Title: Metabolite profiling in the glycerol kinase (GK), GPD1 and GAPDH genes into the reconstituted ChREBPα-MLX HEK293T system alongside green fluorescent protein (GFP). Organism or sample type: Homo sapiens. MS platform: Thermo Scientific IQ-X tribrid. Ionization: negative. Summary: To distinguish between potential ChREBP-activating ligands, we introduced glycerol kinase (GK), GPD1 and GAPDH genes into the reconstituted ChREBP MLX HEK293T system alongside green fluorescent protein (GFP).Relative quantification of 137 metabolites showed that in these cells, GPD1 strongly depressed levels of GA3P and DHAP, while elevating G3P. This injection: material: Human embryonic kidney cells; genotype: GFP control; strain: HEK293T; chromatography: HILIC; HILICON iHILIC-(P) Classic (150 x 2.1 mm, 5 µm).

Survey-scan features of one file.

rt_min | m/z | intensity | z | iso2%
14.92 | 408.884 | 4.8e4 | - | -
14.92 | 732.091 | 4.6e4 | - | -
14.92 | 686.276 | 4.5e4 | 2 | -
14.92 | 484.850 | 4.4e4 | - | -
14.92 | 633.294 | 4.3e4 | 2 | -
14.92 | 767.413 | 4.2e4 | - | -
14.92 | 588.835 | 4.1e4 | - | -
14.92 | 772.244 | 3.8e4 | 2 | -
14.92 | 489.853 | 3.7e4 | - | -
14.92 | 449.861 | 3.6e4 | - | -
14.92 | 560.316 | 3.2e4 | 2 | -
14.92 | 229.966 | 3.2e4 | - | -
14.92 | 706.779 | 3.1e4 | - | -
14.92 | 571.820 | 2.9e4 | - | -
14.92 | 567.829 | 2.8e4 | - | -
14.92 | 580.312 | 2.8e4 | 2 | -
14.92 | 296.919 | 2.8e4 | - | -
14.92 | 335.398 | 2.6e4 | - | -
14.92 | 362.891 | 2.5e4 | - | -
14.92 | 673.794 | 2.5e4 | - | -
14.92 | 838.056 | 2.5e4 | - | -
14.92 | 792.241 | 2.5e4 | - | -
14.92 | 698.271 | 2.5e4 | - | -
14.92 | 302.920 | 2.4e4 | - | -
14.92 | 860.046 | 2.4e4 | - | -
14.92 | 718.267 | 2.3e4 | - | -
14.92 | 80.012 | 2.3e4 | - | -
14.92 | 355.901 | 2.2e4 | - | -
14.92 | 645.290 | 2.2e4 | - | -
14.92 | 751.253 | 2.2e4 | - | -
14.92 | 375.922 | 2.1e4 | - | -
14.92 | 825.226 | 2.0e4 | - | -
14.92 | 845.223 | 2.0e4 | - | -
14.92 | 600.815 | 1.9e4 | - | -
14.92 | 692.781 | 1.9e4 | - | -
14.92 | 726.777 | 1.8e4 | - | -
14.92 | 611.812 | 1.8e4 | - | -
14.92 | 873.377 | 1.8e4 | - | -
14.92 | 305.920 | 1.7e4 | - | -
14.92 | 789.738 | 1.7e4 | - | -
14.92 | 719.095 | 1.7e4 | - | -
14.92 | 804.236 | 1.7e4 | - | -
14.92 | 124.002 | 1.7e4 | - | -
14.92 | 315.898 | 1.6e4 | - | -
14.92 | 83.724 | 1.6e4 | - | -
14.92 | 771.249 | 1.6e4 | - | -
14.92 | 150.962 | 1.5e4 | - | -
14.92 | 286.925 | 1.5e4 | - | -
14.92 | 100.217 | 1.5e4 | - | -
14.92 | 812.743 | 1.4e4 | - | -
14.92 | 358.907 | 1.4e4 | - | -
14.92 | 732.426 | 1.4e4 | - | -
14.95 | 312.914 | 5.2e4 | - | -
14.95 | 719.262 | 5.1e4 | 2 | -
14.95 | 295.405 | 3.7e4 | - | -
14.95 | 688.764 | 3.3e4 | - | -
14.95 | 162.968 | 2.8e4 | - | -
14.95 | 620.812 | 2.8e4 | - | -
14.95 | 388.887 | 2.5e4 | - | -
14.95 | 830.050 | 2.5e4 | - | -
14.95 | 696.770 | 2.5e4 | - | -
14.95 | 808.058 | 2.3e4 | - | -
14.95 | 767.747 | 2.2e4 | - | -
14.95 | 843.380 | 1.9e4 | - | -
14.95 | 865.371 | 1.6e4 | - | -
14.95 | 468.855 | 1.6e4 | - | -
14.97 | 693.761 | 1.4e5 | 1 | -
14.97 | 726.747 | 1.3e5 | 1 | -
14.97 | 746.744 | 1.1e5 | 1 | -
14.97 | 799.725 | 7.5e4 | 1 | -
14.97 | 832.711 | 5.1e4 | - | -
14.97 | 852.708 | 4.1e4 | - | -
14.97 | 737.416 | 3.7e4 | - | -
14.97 | 759.407 | 3.6e4 | - | -
14.97 | 122.972 | 3.4e4 | - | -
14.97 | 228.942 | 3.2e4 | - | -
14.97 | 694.263 | 3.2e4 | 2 | -
14.97 | 794.728 | 3.0e4 | - | -
14.97 | 724.085 | 2.8e4 | - | -
14.97 | 641.281 | 2.7e4 | - | -
14.97 | 727.249 | 2.7e4 | 2 | -
14.97 | 141.017 | 2.5e4 | - | -
14.97 | 188.947 | 2.0e4 | - | -
14.97 | 356.904 | 2.0e4 | - | -
14.97 | 568.303 | 2.0e4 | 2 | -
14.97 | 905.690 | 2.0e4 | - | -
14.97 | 747.245 | 1.7e4 | 2 | -
14.97 | 681.782 | 1.5e4 | - | -
15.00 | 620.783 | 1.8e5 | 1 | -
15.00 | 673.765 | 1.6e5 | 1 | -
15.00 | 640.779 | 1.5e5 | 1 | -
15.00 | 206.950 | 1.3e5 | - | -
15.00 | 587.797 | 1.2e5 | - | -
15.00 | 567.801 | 1.2e5 | 1 | -
15.00 | 779.729 | 7.9e4 | 1 | -
15.00 | 99.006 | 7.4e4 | - | -
15.00 | 885.693 | 4.1e4 | - | -
15.00 | 376.371 | 4.0e4 | - | -
15.00 | 621.285 | 3.4e4 | 2 | -
15.00 | 860.695 | 3.3e4 | - | -
